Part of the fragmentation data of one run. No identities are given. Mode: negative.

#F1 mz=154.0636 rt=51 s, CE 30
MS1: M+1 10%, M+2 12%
pic 57.890 / 63
pic 96.509 / 59
pic 114.722 / 87
pic 154.062 / 100

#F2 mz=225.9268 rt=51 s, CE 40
pic 61.988 / 52
pic 201.072 / 32
pic 202.079 / 100
pic 203.087 / 94
pic 225.927 / 5

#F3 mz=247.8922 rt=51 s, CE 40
pic 61.988 / 15
pic 201.071 / 28
pic 202.079 / 92
pic 203.087 / 100

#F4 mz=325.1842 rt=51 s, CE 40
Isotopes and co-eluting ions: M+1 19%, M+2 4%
pic 183.012 / 26
pic 201.072 / 30
pic 202.079 / 100
pic 203.087 / 99
pic 325.185 / 49

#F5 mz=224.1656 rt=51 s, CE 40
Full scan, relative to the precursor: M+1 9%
pic 201.072 / 37
pic 202.079 / 100
pic 203.087 / 100
pic 224.165 / 11

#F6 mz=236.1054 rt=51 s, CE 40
pic 59.014 / 25
pic 201.071 / 33
pic 202.079 / 100
pic 202.977 / 4
pic 203.087 / 100
pic 236.105 / 5

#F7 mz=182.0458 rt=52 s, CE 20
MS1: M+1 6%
pic 50.138 / 20
pic 52.582 / 21
pic 76.417 / 20
pic 138.057 / 100
pic 164.553 / 19
pic 182.046 / 74

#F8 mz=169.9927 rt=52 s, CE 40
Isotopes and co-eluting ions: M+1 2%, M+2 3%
pic 60.070 / 68
pic 72.071 / 69
pic 85.005 / 71
pic 134.865 / 100

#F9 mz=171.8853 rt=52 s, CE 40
pic 50.245 / 34
pic 55.112 / 34
pic 61.988 / 77
pic 71.386 / 31
pic 74.546 / 34
pic 82.711 / 38
pic 87.618 / 34
pic 92.467 / 41
pic 94.652 / 43
pic 125.893 / 100

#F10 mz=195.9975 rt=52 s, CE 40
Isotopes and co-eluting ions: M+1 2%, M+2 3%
pic 61.437 / 16
pic 61.685 / 16
pic 61.989 / 59
pic 79.687 / 15
pic 111.021 / 100
pic 114.718 / 17
pic 116.651 / 15

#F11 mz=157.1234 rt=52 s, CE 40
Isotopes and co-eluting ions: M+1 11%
pic 59.014 / 25
pic 157.124 / 100

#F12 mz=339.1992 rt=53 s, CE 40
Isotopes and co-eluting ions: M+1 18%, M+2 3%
pic 183.012 / 25
pic 201.072 / 33
pic 202.079 / 100
pic 203.087 / 93
pic 339.199 / 76

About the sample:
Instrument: Thermo Orbitrap Exploris 120
Study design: Intestinal epithelial cell-specific TIGAR knockout mice were compared with floxed control mice to test whether accumulation of 6-phosphogluconate and lactate seen in TIGAR-knockout cells is conserved in vivo. Colon tissue from three mice per genotype was analysed by untargeted metabolomics.
Sample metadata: method: QC scan range m/z 150-400; run type: pooled QC; chromatography: HILIC; Atlantis Premier BEH Z-HILIC Column (2.1 × 100 mm, 1.7 μm); material: Colon
Dataset: Untargeted metabolomics of the colon tissues from TIGARf/f mice and TIGARf/fVil1-Cre mice
